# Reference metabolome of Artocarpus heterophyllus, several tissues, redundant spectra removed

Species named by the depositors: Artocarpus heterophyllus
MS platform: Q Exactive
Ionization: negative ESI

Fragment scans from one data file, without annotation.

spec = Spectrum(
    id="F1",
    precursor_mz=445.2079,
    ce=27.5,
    peaks=[(59.013, 100), (70.048, 2), (71.013, 14), (89.023, 27), (101.023, 7), (113.023, 7), (119.034, 11), (143.034, 3), (161.044, 4), (179.055, 17)]
)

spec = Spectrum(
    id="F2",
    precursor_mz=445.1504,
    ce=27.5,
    peaks=[(59.013, 4), (93.033, 3), (119.049, 100), (120.053, 4), (121.028, 77), (122.032, 3), (135.044, 16), (209.118, 3), (241.087, 39), (242.090, 3)]
)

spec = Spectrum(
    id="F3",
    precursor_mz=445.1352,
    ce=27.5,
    peaks=[(59.013, 15), (71.013, 8), (73.028, 5), (83.013, 2), (85.028, 3), (89.023, 4), (91.018, 8), (93.033, 7), (99.008, 10), (101.023, 10), (113.023, 3), (119.013, 4), (121.029, 10), (137.023, 5), (151.039, 100), (152.043, 4), (161.045, 4), (191.056, 2), (209.118, 4), (445.135, 8)]
)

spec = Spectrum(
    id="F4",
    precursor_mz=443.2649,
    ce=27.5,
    peaks=[(59.013, 100), (109.065, 2), (207.102, 3), (291.196, 2), (309.208, 4)]
)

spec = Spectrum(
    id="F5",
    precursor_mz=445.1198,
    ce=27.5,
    peaks=[(59.013, 16), (61.987, 2), (71.013, 7), (72.008, 6), (74.023, 5), (75.007, 72), (89.023, 8), (101.023, 3), (103.003, 100), (104.034, 41), (119.034, 3), (179.055, 4), (341.109, 14)]
)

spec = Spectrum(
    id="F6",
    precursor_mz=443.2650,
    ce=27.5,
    peaks=[(59.013, 100), (197.117, 4), (207.102, 3), (291.197, 4), (309.208, 5)]
)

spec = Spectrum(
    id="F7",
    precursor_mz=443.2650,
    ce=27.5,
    peaks=[(59.013, 100), (91.039, 2), (197.117, 4), (207.103, 3), (291.196, 4), (309.207, 10)]
)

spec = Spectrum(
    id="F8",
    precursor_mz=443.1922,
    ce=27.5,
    peaks=[(55.017, 2), (57.033, 2), (58.005, 3), (59.013, 52), (71.013, 39), (72.992, 4), (73.028, 7), (83.013, 8), (85.028, 14), (87.008, 3), (89.023, 28), (95.013, 3), (99.008, 3), (101.023, 36), (111.044, 1), (113.023, 16), (119.034, 10), (123.081, 1), (143.034, 2), (161.045, 1), (171.116, 1), (189.128, 3), (219.139, 1), (237.150, 2), (443.192, 100)]
)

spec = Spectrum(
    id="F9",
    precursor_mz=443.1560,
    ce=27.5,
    peaks=[(55.018, 4), (57.033, 2), (59.013, 100), (71.013, 39), (73.028, 19), (83.013, 7), (85.028, 19), (89.023, 5), (95.013, 2), (99.008, 10), (101.023, 27), (113.023, 14), (143.034, 2), (159.029, 3), (161.045, 15), (251.092, 3), (269.103, 22), (311.113, 3), (401.145, 38), (402.148, 4), (443.155, 25)]
)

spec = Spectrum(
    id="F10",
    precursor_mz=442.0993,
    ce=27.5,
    peaks=[(59.013, 10), (71.013, 12), (72.992, 7), (85.028, 19), (87.007, 8), (88.987, 9), (89.023, 6), (93.033, 15), (101.023, 5), (109.028, 7), (111.044, 4), (123.044, 5), (125.023, 4), (127.039, 4), (135.044, 4), (137.023, 7), (151.039, 8), (153.018, 6), (161.024, 4), (173.045, 10), (176.034, 6), (177.019, 5), (179.034, 5), (188.034, 6), (191.055, 100), (206.045, 4), (232.025, 13), (250.036, 20)]
)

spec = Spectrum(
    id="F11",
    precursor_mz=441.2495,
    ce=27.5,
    peaks=[(59.013, 100), (163.075, 7), (289.181, 2), (307.192, 4)]
)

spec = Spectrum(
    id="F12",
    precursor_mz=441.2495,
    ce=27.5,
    peaks=[(59.013, 100), (71.013, 5), (73.028, 3), (89.023, 3), (101.023, 3), (113.023, 3), (137.024, 3), (139.112, 6), (183.102, 2), (201.113, 8), (215.128, 6), (293.213, 7), (333.209, 3)]
)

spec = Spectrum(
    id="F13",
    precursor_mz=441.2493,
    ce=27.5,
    peaks=[(59.013, 100), (70.041, 3), (71.013, 18), (73.028, 8), (83.013, 3), (85.028, 7), (89.023, 7), (101.023, 12), (113.023, 7), (119.034, 3), (125.024, 3), (161.045, 6), (399.238, 4)]
)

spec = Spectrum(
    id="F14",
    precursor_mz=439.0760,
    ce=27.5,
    peaks=[(78.958, 41), (96.959, 72), (96.969, 100)]
)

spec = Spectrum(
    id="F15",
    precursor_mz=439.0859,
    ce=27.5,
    peaks=[(78.958, 38), (96.959, 48), (96.968, 100)]
)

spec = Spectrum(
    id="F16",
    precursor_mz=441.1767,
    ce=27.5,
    peaks=[(58.005, 5), (59.013, 100), (71.013, 72), (72.992, 7), (73.028, 5), (83.013, 5), (85.028, 17), (87.007, 5), (89.023, 68), (95.013, 5), (96.959, 18), (101.023, 48), (109.028, 11), (113.023, 28), (119.034, 32), (133.065, 17), (139.076, 17), (143.034, 6), (149.061, 4), (161.045, 12), (179.055, 5), (205.123, 5), (217.123, 5), (235.133, 4), (330.132, 32), (331.139, 17), (397.186, 7), (441.177, 73)]
)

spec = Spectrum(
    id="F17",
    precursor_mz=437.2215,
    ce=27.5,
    peaks=[(80.964, 100), (437.221, 26)]
)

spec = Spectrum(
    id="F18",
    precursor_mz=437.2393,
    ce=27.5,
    peaks=[(59.013, 100), (71.012, 8), (73.028, 3), (85.028, 3), (89.023, 4), (99.008, 2), (101.023, 6), (113.023, 3), (161.045, 3), (217.086, 6), (232.110, 3), (335.208, 12), (377.218, 3), (437.241, 2)]
)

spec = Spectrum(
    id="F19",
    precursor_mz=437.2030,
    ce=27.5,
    peaks=[(59.013, 35), (71.013, 11), (73.028, 5), (85.028, 3), (89.023, 16), (99.008, 13), (101.023, 8), (113.023, 8), (131.034, 3), (143.107, 100), (144.110, 3), (146.060, 2), (149.045, 6), (157.122, 3), (161.044, 2), (185.118, 6), (191.055, 4), (215.128, 3), (227.128, 7)]
)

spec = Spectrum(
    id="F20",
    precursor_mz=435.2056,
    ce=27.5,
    peaks=[(80.964, 100), (435.206, 24)]
)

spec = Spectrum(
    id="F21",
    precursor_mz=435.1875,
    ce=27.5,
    peaks=[(59.013, 100), (71.013, 38), (73.028, 28), (83.012, 5), (85.028, 8), (89.023, 28), (95.013, 3), (99.008, 51), (101.023, 23), (111.019, 4), (113.023, 16), (119.034, 7), (119.049, 13), (125.023, 3), (131.034, 7), (143.034, 3), (149.045, 15), (161.045, 8), (176.107, 4), (179.055, 3), (191.055, 20), (203.055, 6), (255.029, 3), (255.102, 3), (325.071, 3), (393.177, 16), (407.078, 3), (435.188, 13)]
)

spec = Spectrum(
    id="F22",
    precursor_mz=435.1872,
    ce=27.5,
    peaks=[(55.018, 3), (59.013, 100), (70.057, 3), (71.013, 32), (73.028, 25), (83.013, 6), (85.028, 17), (89.023, 7), (95.013, 2), (96.959, 6), (99.008, 10), (101.023, 32), (113.023, 16), (125.023, 2), (131.034, 2), (143.034, 2), (159.029, 4), (161.045, 14), (199.097, 3), (243.124, 2), (261.134, 38), (262.138, 2), (303.146, 4), (375.166, 2), (393.177, 45), (394.179, 3), (435.186, 51)]
)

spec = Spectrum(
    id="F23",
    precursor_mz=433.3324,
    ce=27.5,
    peaks=[(107.049, 12), (122.036, 6), (135.044, 100), (136.047, 4), (148.052, 3), (161.060, 4), (418.309, 9), (433.332, 71)]
)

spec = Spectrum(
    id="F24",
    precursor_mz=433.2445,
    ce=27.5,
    peaks=[(59.013, 100), (71.013, 8), (73.028, 3), (85.028, 4), (89.023, 3), (101.023, 5), (113.023, 4), (161.045, 3), (271.060, 2), (373.222, 2), (391.235, 3)]
)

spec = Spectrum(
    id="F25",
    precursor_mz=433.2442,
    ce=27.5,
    peaks=[(59.013, 100), (71.013, 7), (73.028, 2), (85.028, 2), (89.023, 4), (101.023, 5), (107.013, 2), (113.023, 4), (119.049, 5), (125.024, 5), (151.003, 8), (161.045, 2), (197.118, 5), (253.050, 3), (271.061, 17)]
)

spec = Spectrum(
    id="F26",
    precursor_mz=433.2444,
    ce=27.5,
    peaks=[(59.013, 100), (71.013, 15), (73.028, 2), (83.013, 4), (85.028, 6), (89.023, 9), (93.034, 3), (101.023, 9), (107.013, 5), (113.023, 7), (119.034, 4), (119.049, 14), (151.003, 17), (161.045, 4), (177.018, 3), (191.056, 2), (197.118, 3), (271.061, 39), (272.065, 4), (373.223, 5), (391.236, 3), (433.245, 3)]
)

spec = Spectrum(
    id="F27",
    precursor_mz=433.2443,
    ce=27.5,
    peaks=[(59.013, 100), (71.012, 5), (89.023, 2), (101.023, 3), (113.023, 3), (161.044, 3), (197.118, 4), (373.222, 3)]
)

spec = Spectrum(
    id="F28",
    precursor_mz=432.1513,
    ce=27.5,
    peaks=[(59.012, 4), (71.013, 3), (89.023, 3), (108.021, 3), (123.032, 5), (138.019, 35), (138.055, 100), (139.059, 3), (161.045, 2), (300.109, 10), (432.152, 17)]
)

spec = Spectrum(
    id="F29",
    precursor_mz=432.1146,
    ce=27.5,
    peaks=[(59.013, 3), (108.021, 11), (125.023, 3), (138.019, 100), (139.022, 3)]
)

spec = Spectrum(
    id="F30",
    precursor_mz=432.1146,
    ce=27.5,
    peaks=[(59.013, 3), (108.021, 11), (125.023, 3), (138.019, 100), (139.022, 3)]
)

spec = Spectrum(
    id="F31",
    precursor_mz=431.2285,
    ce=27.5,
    peaks=[(59.013, 100), (71.013, 2)]
)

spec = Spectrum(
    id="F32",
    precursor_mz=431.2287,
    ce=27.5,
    peaks=[(59.013, 100), (71.013, 12), (73.028, 5), (85.029, 4), (89.023, 8), (99.007, 3), (101.023, 7), (113.023, 7), (119.034, 2), (161.045, 5), (389.219, 5)]
)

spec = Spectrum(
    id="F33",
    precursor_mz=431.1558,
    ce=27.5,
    peaks=[(57.033, 9), (59.013, 100), (71.013, 69), (72.992, 8), (73.028, 23), (83.013, 6), (85.028, 38), (89.023, 86), (95.013, 7), (99.008, 85), (101.023, 37), (111.008, 6), (113.023, 43), (119.034, 15), (119.049, 40), (125.023, 13), (131.034, 12), (137.023, 7), (138.055, 73), (149.045, 35), (153.019, 7), (161.045, 21), (179.055, 8), (191.056, 32), (205.034, 6), (223.046, 6), (299.113, 22), (431.157, 71)]
)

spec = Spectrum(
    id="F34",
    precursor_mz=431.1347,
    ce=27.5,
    peaks=[(59.013, 80), (71.013, 8), (73.028, 3), (85.028, 15), (87.008, 5), (89.023, 2), (93.033, 11), (101.023, 5), (111.044, 2), (113.023, 3), (127.039, 3), (173.045, 5), (191.055, 100), (192.059, 4), (213.092, 8), (227.165, 2), (257.082, 26), (258.085, 2), (389.218, 4), (431.135, 14)]
)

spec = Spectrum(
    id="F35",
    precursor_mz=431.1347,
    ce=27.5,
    peaks=[(59.013, 80), (71.013, 8), (73.028, 3), (85.028, 15), (87.008, 5), (89.023, 2), (93.033, 11), (101.023, 5), (111.044, 2), (113.023, 3), (127.039, 3), (173.045, 5), (191.055, 100), (192.059, 4), (213.092, 8), (227.165, 2), (257.082, 26), (258.085, 2), (389.218, 4), (431.135, 14)]
)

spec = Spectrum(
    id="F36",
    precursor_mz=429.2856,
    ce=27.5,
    peaks=[(59.013, 100), (71.049, 11), (96.959, 6), (261.889, 4), (353.172, 4), (411.290, 8)]
)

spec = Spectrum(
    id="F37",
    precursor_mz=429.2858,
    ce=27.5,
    peaks=[(59.013, 100), (295.228, 11)]
)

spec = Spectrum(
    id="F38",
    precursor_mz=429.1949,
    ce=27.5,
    peaks=[(99.925, 5), (100.932, 3), (115.920, 100), (116.920, 4), (116.928, 6), (172.954, 5), (429.195, 3)]
)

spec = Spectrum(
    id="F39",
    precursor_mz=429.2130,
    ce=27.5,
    peaks=[(59.013, 100), (71.013, 12), (73.028, 2), (85.028, 4), (87.008, 3), (89.023, 9), (101.023, 6), (113.023, 6), (119.034, 3), (135.044, 4), (161.045, 3), (187.112, 4), (223.134, 8), (229.123, 3), (267.123, 5)]
)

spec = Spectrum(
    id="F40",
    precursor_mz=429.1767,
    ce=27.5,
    peaks=[(57.033, 4), (59.013, 100), (71.013, 11), (73.028, 3), (83.013, 2), (85.028, 3), (87.007, 5), (89.023, 8), (101.023, 6), (107.049, 5), (113.023, 5), (119.034, 2), (161.045, 2), (161.096, 7), (161.133, 4), (163.112, 2), (187.112, 10), (189.091, 3), (205.122, 4), (207.102, 3), (223.133, 47), (224.136, 3), (225.150, 2), (249.113, 3), (267.124, 38), (268.127, 3), (429.177, 6)]
)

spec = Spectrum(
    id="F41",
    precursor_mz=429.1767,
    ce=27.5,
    peaks=[(57.033, 3), (59.013, 100), (71.013, 13), (73.028, 3), (83.013, 4), (85.028, 2), (87.008, 7), (89.023, 12), (97.065, 3), (101.023, 8), (107.049, 7), (113.023, 8), (119.034, 4), (120.057, 3), (135.044, 2), (161.097, 12), (161.133, 7), (163.111, 2), (187.113, 17), (189.091, 5), (205.123, 5), (207.102, 4), (223.133, 77), (224.137, 3), (249.113, 5), (267.124, 79), (268.127, 5), (429.174, 7)]
)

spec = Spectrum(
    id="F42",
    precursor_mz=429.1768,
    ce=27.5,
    peaks=[(57.033, 3), (59.013, 100), (71.013, 12), (83.013, 2), (85.028, 3), (87.007, 7), (89.023, 11), (97.065, 4), (101.023, 7), (107.049, 10), (113.023, 7), (119.034, 3), (135.044, 12), (161.096, 8), (161.132, 5), (163.112, 3), (187.112, 16), (189.092, 7), (203.107, 3), (205.123, 6), (207.103, 4), (223.134, 72), (224.138, 4), (225.149, 7), (249.113, 7), (267.124, 56), (268.127, 3), (429.180, 5)]
)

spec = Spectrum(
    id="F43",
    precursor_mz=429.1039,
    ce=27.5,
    peaks=[(55.991, 4), (57.033, 21), (59.012, 15), (71.013, 12), (72.992, 3), (73.028, 4), (75.007, 3), (83.013, 9), (85.028, 100), (87.008, 5), (89.023, 4), (93.033, 4), (101.023, 8), (106.901, 3), (111.008, 26), (116.936, 4), (129.018, 27), (137.023, 6), (149.023, 8), (161.043, 4), (164.047, 6), (191.056, 15), (205.035, 31), (211.059, 4), (223.023, 3), (223.045, 68), (225.076, 10), (387.106, 3)]
)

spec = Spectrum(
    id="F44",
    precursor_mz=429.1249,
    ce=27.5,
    peaks=[(59.012, 4), (71.013, 2), (87.008, 100), (89.023, 2), (341.109, 3)]
)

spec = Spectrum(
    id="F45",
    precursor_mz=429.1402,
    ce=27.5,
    peaks=[(59.013, 17), (71.013, 10), (73.028, 6), (85.028, 5), (89.023, 2), (93.033, 100), (94.037, 3), (99.008, 3), (101.023, 6), (113.023, 6), (161.045, 6), (297.098, 4), (387.130, 15), (429.138, 12)]
)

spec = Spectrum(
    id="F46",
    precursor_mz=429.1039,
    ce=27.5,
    peaks=[(55.018, 4), (57.033, 21), (71.013, 5), (83.013, 10), (84.020, 3), (85.028, 100), (101.023, 5), (111.008, 27), (129.018, 38), (149.024, 5), (161.045, 3), (164.047, 6), (205.035, 21), (223.043, 13), (223.062, 5)]
)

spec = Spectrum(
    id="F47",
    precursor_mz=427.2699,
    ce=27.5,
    peaks=[(59.013, 100), (90.932, 2), (91.039, 3), (293.213, 15), (311.224, 6)]
)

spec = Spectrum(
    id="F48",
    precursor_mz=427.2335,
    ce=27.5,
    peaks=[(59.013, 17), (71.013, 22), (72.992, 6), (115.003, 12), (125.096, 3), (133.013, 5), (171.102, 2), (249.222, 2), (293.212, 8), (311.223, 100), (312.226, 9), (409.225, 3)]
)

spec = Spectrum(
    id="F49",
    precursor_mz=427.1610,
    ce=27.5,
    peaks=[(59.013, 100), (121.029, 7), (148.052, 6), (163.076, 7), (209.045, 2)]
)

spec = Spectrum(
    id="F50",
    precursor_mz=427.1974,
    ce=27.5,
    peaks=[(59.013, 100), (71.013, 21), (73.028, 11), (83.013, 4), (85.028, 7), (89.023, 6), (96.959, 2), (99.008, 5), (101.023, 12), (113.023, 8), (133.065, 54), (134.068, 3), (161.045, 6), (163.112, 9), (181.122, 20), (187.113, 3), (189.128, 4), (190.099, 5), (205.123, 6), (223.134, 2)]
)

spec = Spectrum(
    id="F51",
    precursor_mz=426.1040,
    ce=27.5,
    peaks=[(72.992, 7), (85.028, 10), (87.007, 4), (93.033, 10), (109.028, 3), (111.044, 2), (121.029, 2), (127.039, 2), (135.044, 2), (137.024, 5), (151.039, 7), (153.018, 2), (160.040, 2), (162.055, 3), (163.039, 5), (172.039, 3), (173.045, 9), (178.050, 9), (190.050, 5), (191.055, 100), (192.030, 2), (192.059, 4), (216.030, 10), (234.040, 15), (247.045, 2), (252.051, 9), (408.091, 3), (426.104, 10)]
)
